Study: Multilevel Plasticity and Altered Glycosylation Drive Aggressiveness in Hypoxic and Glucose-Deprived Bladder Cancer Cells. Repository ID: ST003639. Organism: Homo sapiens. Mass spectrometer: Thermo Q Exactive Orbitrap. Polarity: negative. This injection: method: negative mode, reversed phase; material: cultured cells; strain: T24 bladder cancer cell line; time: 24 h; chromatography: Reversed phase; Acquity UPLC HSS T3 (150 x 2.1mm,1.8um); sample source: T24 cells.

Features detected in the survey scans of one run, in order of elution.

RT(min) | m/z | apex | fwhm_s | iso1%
1.19 | 254.8719 | 7.1e4 | 10 | -
1.19 | 286.8828 | 6.1e4 | 15 | -
1.21 | 197.7352 | 2.9e5 | 17 | -
1.21 | 254.8444 | 2.5e5 | 53 | -
1.21 | 195.7367 | 2.3e5 | 9 | -
1.21 | 187.8563 | 1.5e5 | 15 | -
1.21 | 199.7287 | 1.4e5 | 14 | -
1.21 | 246.8124 | 1.3e5 | 44 | -
1.21 | 326.7933 | 1.2e5 | 35 | -
1.21 | 373.7128 | 1.1e5 | 15 | -
1.21 | 228.8425 | 1.1e5 | 27 | -
1.21 | 231.8638 | 8.3e4 | 5 | -
1.21 | 375.7098 | 7.5e4 | 6 | -
1.24 | 216.8895 | 5.6e5 | 68 | -
1.24 | 181.8386 | 2.4e5 | 28 | -
1.24 | 206.8397 | 1.9e5 | 23 | -
1.24 | 299.8423 | 1.7e5 | 23 | -
1.24 | 154.8979 | 1.5e5 | 48 | -
1.24 | 281.8760 | 1.4e5 | 36 | -
1.24 | 197.8366 | 1.4e5 | 24 | -
1.24 | 312.8162 | 1.2e5 | 33 | -
1.24 | 195.8394 | 1.1e5 | 23 | -
1.24 | 393.7707 | 9.2e4 | 26 | -
1.24 | 364.7672 | 8.8e4 | 6 | -
1.24 | 239.8879 | 8.4e4 | 8 | -
1.24 | 377.7981 | 7.7e4 | 6 | -
1.24 | 137.0350 | 7.3e4 | 9 | -
1.26 | 75.0076 | 1.1e5 | 49 | -
1.26 | 172.8804 | 7.1e4 | 27 | -
1.28 | 244.9415 | 5.0e5 | 4 | -
1.28 | 323.0297 | 4.6e5 | 6 | -
1.28 | 169.8987 | 3.4e5 | 5 | -
1.28 | 211.8935 | 3.1e5 | 6 | -
1.28 | 251.8638 | 2.8e5 | 6 | -
1.28 | 183.8770 | 2.5e5 | 30 | -
1.28 | 253.8613 | 1.1e5 | 14 | -
1.28 | 129.8665 | 1.0e5 | 25 | -
1.28 | 162.8316 | 8.7e4 | 30 | -
1.30 | 127.8695 | 6.3e5 | 26 | -
1.30 | 253.8276 | 3.0e5 | 10 | -
1.30 | 258.8197 | 2.7e5 | 12 | -
1.30 | 256.8227 | 2.5e5 | 13 | -
1.30 | 440.0128 | 2.3e5 | 4 | -
1.30 | 260.9162 | 2.3e5 | 4 | -
1.30 | 111.0192 | 2.1e5 | 6 | -
1.30 | 261.8140 | 1.7e5 | 13 | -
1.30 | 161.8565 | 1.5e5 | 14 | -
1.30 | 162.8937 | 1.1e5 | 28 | -
1.30 | 155.8673 | 1.0e5 | 12 | -
1.30 | 162.7829 | 8.8e4 | 17 | -
1.32 | 159.8447 | 1.1e5 | 36 | -
1.34 | 195.8216 | 1.8e5 | 21 | -
1.34 | 303.0845 | 1.6e5 | 5 | -
1.34 | 158.9345 | 1.3e5 | 85 | -
1.36 | 185.8926 | 4.2e5 | 92 | -
1.36 | 115.0028 | 3.9e5 | 6 | -
1.36 | 211.8312 | 2.4e5 | 27 | -
1.36 | 336.8222 | 1.4e5 | 54 | -
1.36 | 281.8372 | 1.2e5 | 45 | -
1.36 | 156.8950 | 1.0e5 | 47 | -
1.36 | 197.7788 | 9.9e4 | 8 | -
1.36 | 208.8578 | 9.7e4 | 41 | -
1.36 | 325.8985 | 9.5e4 | 5 | -
1.36 | 195.8235 | 7.4e4 | 9 | -
1.38 | 181.9376 | 4.4e5 | 47 | -
1.38 | 212.9294 | 2.6e5 | 52 | -
1.38 | 191.8674 | 1.4e5 | 19 | -
1.38 | 263.8768 | 1.1e5 | 37 | -
1.38 | 104.9530 | 1.0e5 | 40 | -
1.38 | 176.8368 | 8.5e4 | 25 | -
1.38 | 169.8738 | 7.6e4 | 29 | -
1.41 | 203.8445 | 4.4e5 | 21 | -
1.41 | 226.8242 | 3.0e5 | 26 | -
1.41 | 165.8435 | 2.5e5 | 20 | -
1.41 | 291.8662 | 2.3e5 | 51 | -
1.41 | 309.8710 | 1.5e5 | 30 | -
1.41 | 145.8803 | 1.2e5 | 25 | -
1.41 | 365.7756 | 9.2e4 | 35 | -
1.41 | 227.8949 | 9.0e4 | 31 | -
1.41 | 292.8417 | 8.8e4 | 48 | -
1.41 | 314.7368 | 7.8e4 | 9 | -
1.41 | 240.8687 | 7.7e4 | 28 | -
1.41 | 220.8349 | 6.2e4 | 14 | -
1.43 | 221.8428 | 4.2e5 | 43 | -
1.43 | 199.8994 | 3.3e5 | 42 | -
1.43 | 164.9565 | 1.7e5 | 52 | -
1.43 | 204.8638 | 1.7e5 | 37 | -
1.43 | 119.9462 | 1.5e5 | 48 | -
1.43 | 208.8369 | 1.4e5 | 32 | -
1.43 | 295.8711 | 1.1e5 | 52 | -
1.43 | 178.8340 | 9.1e4 | 22 | -
1.43 | 171.8709 | 7.8e4 | 54 | -
1.43 | 185.8781 | 7.4e4 | 17 | -
1.43 | 200.9118 | 5.7e4 | 9 | -
1.45 | 219.8458 | 6.4e5 | 40 | -
1.45 | 265.8519 | 4.4e5 | 42 | -
1.45 | 267.8490 | 2.8e5 | 44 | -
1.45 | 219.8628 | 1.7e5 | 32 | -
1.45 | 265.9898 | 1.7e5 | 5 | -
1.45 | 326.9728 | 1.3e5 | 5 | -
